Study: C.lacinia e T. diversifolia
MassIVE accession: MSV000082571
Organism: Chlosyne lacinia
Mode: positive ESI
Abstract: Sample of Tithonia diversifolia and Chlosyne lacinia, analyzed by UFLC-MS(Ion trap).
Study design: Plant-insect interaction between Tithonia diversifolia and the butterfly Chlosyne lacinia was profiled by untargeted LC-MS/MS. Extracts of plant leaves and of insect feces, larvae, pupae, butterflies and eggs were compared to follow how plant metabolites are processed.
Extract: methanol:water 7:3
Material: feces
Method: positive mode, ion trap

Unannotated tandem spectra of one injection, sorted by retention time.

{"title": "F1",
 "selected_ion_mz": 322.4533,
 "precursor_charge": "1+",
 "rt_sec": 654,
 "mz_values": [133.1786, 142.1793, 161.2016, 171.1792, 173.1819, 199.2196, 217.2130, 235.2143, 240.2724, 276.2686, 277.2106, 304.3214, 308.0540],
 "intensity_values": [11, 3, 19, 4, 9, 64, 100, 14, 3, 14, 4, 18, 3]}

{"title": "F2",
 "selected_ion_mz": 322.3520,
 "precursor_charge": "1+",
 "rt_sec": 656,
 "mz_values": [135.1470, 157.1313, 175.1795, 189.2139, 199.2362, 217.2384, 222.2734, 226.1649, 235.2701, 243.1796, 304.1172],
 "intensity_values": [2, 16, 3, 85, 17, 100, 4, 7, 5, 4, 6]}

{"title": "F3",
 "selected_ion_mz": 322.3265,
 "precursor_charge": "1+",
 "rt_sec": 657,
 "mz_values": [135.1765, 159.1476, 173.1170, 175.1481, 189.2221, 199.2567, 217.2641, 227.2730, 235.2536, 240.1562, 247.2132, 276.2752, 304.1176, 304.3524],
 "intensity_values": [4, 2, 3, 8, 100, 29, 95, 4, 13, 11, 5, 15, 4, 6]}

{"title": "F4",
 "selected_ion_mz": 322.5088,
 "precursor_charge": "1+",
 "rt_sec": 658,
 "mz_values": [119.1482, 135.1272, 143.0733, 149.0858, 159.2092, 161.2113, 171.1792, 178.1795, 179.1790, 199.1886, 204.1794, 217.2394, 304.2173],
 "intensity_values": [6, 20, 5, 9, 14, 12, 8, 6, 4, 30, 8, 100, 20]}

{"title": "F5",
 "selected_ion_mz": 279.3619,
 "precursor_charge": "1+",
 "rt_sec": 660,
 "mz_values": [111.1483, 149.0914, 199.2108, 201.1268, 205.1751, 219.1653, 261.2861],
 "intensity_values": [5, 92, 2, 7, 31, 100, 5]}

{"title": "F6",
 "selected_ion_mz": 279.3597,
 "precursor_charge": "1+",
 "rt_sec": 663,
 "mz_values": [149.1610, 161.1480, 173.1600, 197.0233, 201.1218, 205.1391, 218.2105, 219.0970, 223.1167, 261.2548],
 "intensity_values": [69, 5, 8, 4, 14, 44, 5, 100, 2, 10]}

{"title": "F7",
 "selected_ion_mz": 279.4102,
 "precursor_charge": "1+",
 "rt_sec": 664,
 "mz_values": [121.1478, 149.1320, 189.1396, 191.1237, 201.1379, 205.1655, 217.2732, 219.1266],
 "intensity_values": [4, 100, 3, 9, 29, 22, 3, 91]}

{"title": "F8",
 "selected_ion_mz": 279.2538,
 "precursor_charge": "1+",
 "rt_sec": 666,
 "mz_values": [134.9919, 149.1182, 160.1795, 189.2371, 190.2268, 201.1482, 205.1006, 217.2628, 219.1210, 247.7423, 250.2105, 261.2999],
 "intensity_values": [4, 47, 4, 8, 2, 16, 34, 7, 100, 4, 3, 5]}

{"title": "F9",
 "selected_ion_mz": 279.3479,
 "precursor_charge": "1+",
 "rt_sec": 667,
 "mz_values": [149.1301, 159.1794, 191.1481, 201.1328, 205.1478, 217.2564, 219.1430, 237.2734, 243.2219, 261.2790, 263.2419, 272.8049],
 "intensity_values": [100, 5, 2, 15, 39, 6, 87, 3, 7, 14, 3, 4]}

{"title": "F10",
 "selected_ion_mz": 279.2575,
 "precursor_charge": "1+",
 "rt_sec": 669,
 "mz_values": [149.1608, 183.1824, 191.2002, 199.2419, 201.1556, 205.0994, 209.1805, 217.1957, 219.1427, 223.1514, 261.2283, 269.1497],
 "intensity_values": [90, 2, 2, 2, 25, 48, 3, 4, 100, 7, 9, 3]}

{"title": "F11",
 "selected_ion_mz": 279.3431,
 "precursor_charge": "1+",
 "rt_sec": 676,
 "mz_values": [105.1166, 149.1356, 163.1242, 173.0238, 201.1682, 205.1363, 217.2107, 219.1443, 221.1481, 237.2150, 243.0855, 261.2843],
 "intensity_values": [2, 91, 2, 2, 26, 72, 4, 100, 3, 3, 2, 13]}

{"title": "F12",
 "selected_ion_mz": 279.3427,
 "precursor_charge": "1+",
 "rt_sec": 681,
 "mz_values": [149.1161, 174.9919, 191.1476, 201.1632, 205.1489, 219.1427, 223.2043, 242.3043, 243.3086, 247.1170, 261.2473],
 "intensity_values": [97, 5, 6, 7, 52, 100, 4, 3, 3, 3, 6]}

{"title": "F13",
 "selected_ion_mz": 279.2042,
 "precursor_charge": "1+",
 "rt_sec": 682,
 "mz_values": [125.1484, 149.1071, 161.1793, 201.1742, 204.7680, 205.0842, 219.1693, 221.2731, 242.1482, 261.2462],
 "intensity_values": [3, 100, 4, 15, 6, 18, 72, 3, 5, 7]}

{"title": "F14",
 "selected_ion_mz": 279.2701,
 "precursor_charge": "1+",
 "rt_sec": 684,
 "mz_values": [149.0997, 159.0854, 167.0856, 201.1332, 203.2103, 204.9553, 205.1942, 217.2052, 219.1240, 223.2422, 248.2760, 260.2760],
 "intensity_values": [88, 2, 14, 27, 3, 22, 22, 3, 100, 14, 3, 2]}

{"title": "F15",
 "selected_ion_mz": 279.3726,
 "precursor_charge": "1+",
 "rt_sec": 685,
 "mz_values": [149.1478, 167.0219, 173.1467, 191.0948, 201.0339, 205.1081, 219.1329, 223.1443, 243.1483, 261.1168],
 "intensity_values": [93, 4, 2, 24, 24, 73, 100, 9, 4, 17]}

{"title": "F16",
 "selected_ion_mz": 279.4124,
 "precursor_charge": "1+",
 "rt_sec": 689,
 "mz_values": [149.0569, 201.1207, 205.1395, 219.1505, 220.1485, 261.2078],
 "intensity_values": [69, 19, 25, 100, 3, 9]}

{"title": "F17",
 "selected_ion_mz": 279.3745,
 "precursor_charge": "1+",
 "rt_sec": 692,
 "mz_values": [149.1111, 154.1484, 167.1169, 171.1170, 179.1172, 189.2110, 201.1440, 205.1677, 219.1510, 223.1821, 243.2419, 261.2366],
 "intensity_values": [73, 4, 3, 6, 2, 2, 16, 24, 100, 6, 5, 11]}

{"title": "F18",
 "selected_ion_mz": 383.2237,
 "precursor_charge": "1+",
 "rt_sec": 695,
 "mz_values": [149.0960, 163.2085, 175.2234, 191.1370, 193.2407, 199.1757, 201.2360, 203.2518, 217.2101, 219.1953, 220.0279, 221.2552, 229.1215, 245.1895, 263.1403, 277.2459, 281.2372, 365.2886],
 "intensity_values": [15, 21, 9, 19, 11, 39, 16, 33, 25, 16, 13, 31, 18, 34, 100, 11, 72, 36]}

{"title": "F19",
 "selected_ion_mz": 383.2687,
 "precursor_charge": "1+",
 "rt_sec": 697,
 "mz_values": [168.0233, 175.1968, 191.1476, 199.2528, 200.9891, 201.2254, 203.1856, 217.1577, 219.2306, 221.2479, 227.2639, 235.2065, 245.2089, 253.2419, 263.2147, 280.9651, 281.2153, 298.3045],
 "intensity_values": [13, 15, 10, 16, 15, 13, 48, 32, 18, 21, 26, 15, 100, 11, 96, 23, 56, 13]}

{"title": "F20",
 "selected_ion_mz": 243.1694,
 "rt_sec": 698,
 "mz_values": [145.0229, 157.1427, 159.1497, 161.1909, 182.1165, 183.2032, 187.1378, 197.1494, 198.0842, 199.1724, 201.1668, 215.2019, 224.2108, 225.1730],
 "intensity_values": [7, 12, 11, 31, 6, 11, 31, 76, 3, 50, 39, 86, 10, 100]}

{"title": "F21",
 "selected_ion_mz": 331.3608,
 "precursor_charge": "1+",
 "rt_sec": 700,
 "mz_values": [142.1484, 158.1482, 161.1398, 169.2049, 187.2290, 197.1637, 199.1842, 201.1594, 206.9607, 215.1877, 217.1530, 225.1485, 227.1481, 239.1795, 243.1799, 295.2457, 313.1365, 316.1462],
 "intensity_values": [2, 4, 100, 3, 4, 8, 9, 24, 5, 43, 3, 15, 3, 3, 60, 5, 4, 12]}

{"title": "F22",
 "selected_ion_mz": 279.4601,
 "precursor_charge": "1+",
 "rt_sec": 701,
 "mz_values": [149.1053, 167.2155, 173.0999, 201.0982, 204.9812, 205.2252, 219.1432, 223.2658, 261.2394],
 "intensity_values": [40, 3, 5, 16, 12, 16, 100, 2, 6]}

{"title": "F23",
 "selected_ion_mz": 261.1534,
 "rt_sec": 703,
 "mz_values": [133.0855, 145.1795, 159.1791, 161.1792, 173.1649, 175.1796, 187.1971, 197.1098, 199.1809, 201.1569, 203.1947, 215.1795, 217.1481, 218.2558, 219.1631, 225.1403, 242.2422, 243.1644],
 "intensity_values": [3, 2, 4, 2, 9, 2, 2, 9, 8, 20, 2, 70, 4, 4, 4, 6, 2, 100]}

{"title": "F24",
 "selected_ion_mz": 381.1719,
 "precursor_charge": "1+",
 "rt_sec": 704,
 "mz_values": [119.1362, 169.1848, 171.2159, 173.1758, 181.1647, 187.1123, 197.1633, 201.1520, 205.1252, 215.1580, 225.1917, 233.1643, 243.1556, 247.2210, 261.1782, 275.2272, 279.1489, 293.2068],
 "intensity_values": [15, 27, 19, 19, 16, 20, 53, 24, 19, 84, 54, 21, 100, 24, 71, 62, 23, 32]}

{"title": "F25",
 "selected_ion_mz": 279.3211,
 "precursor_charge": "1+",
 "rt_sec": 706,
 "mz_values": [149.0814, 183.1791, 200.1170, 201.1403, 201.2299, 204.8208, 205.1401, 219.1181, 222.1795, 243.1476],
 "intensity_values": [74, 3, 4, 20, 2, 4, 31, 100, 3, 3]}

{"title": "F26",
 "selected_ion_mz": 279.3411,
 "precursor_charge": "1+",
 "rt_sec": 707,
 "mz_values": [149.1407, 191.1165, 201.1375, 205.1022, 219.0636, 219.2428, 235.1478, 243.1678],
 "intensity_values": [100, 3, 15, 21, 78, 4, 2, 5]}

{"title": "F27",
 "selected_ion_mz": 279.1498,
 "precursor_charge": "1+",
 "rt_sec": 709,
 "mz_values": [149.1550, 201.1320, 204.0222, 204.8666, 205.1514, 219.1056, 260.3046, 261.1703],
 "intensity_values": [41, 13, 3, 4, 20, 100, 4, 6]}

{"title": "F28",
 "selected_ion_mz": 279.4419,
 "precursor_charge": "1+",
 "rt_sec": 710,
 "mz_values": [149.1277, 201.1237, 205.1383, 219.1239, 223.1950, 232.9961, 261.2126],
 "intensity_values": [77, 14, 42, 100, 2, 5, 6]}

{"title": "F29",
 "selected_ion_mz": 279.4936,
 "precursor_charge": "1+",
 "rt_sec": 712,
 "mz_values": [147.1482, 149.1126, 177.1165, 181.0855, 191.0236, 201.1164, 205.1660, 219.1278, 223.1944, 243.2160],
 "intensity_values": [3, 79, 2, 2, 3, 21, 36, 100, 3, 3]}

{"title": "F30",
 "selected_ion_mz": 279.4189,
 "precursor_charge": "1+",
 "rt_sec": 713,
 "mz_values": [135.1794, 149.1342, 159.1170, 201.1376, 205.1924, 219.1261, 243.2571, 261.2908],
 "intensity_values": [2, 68, 3, 17, 28, 100, 6, 2]}
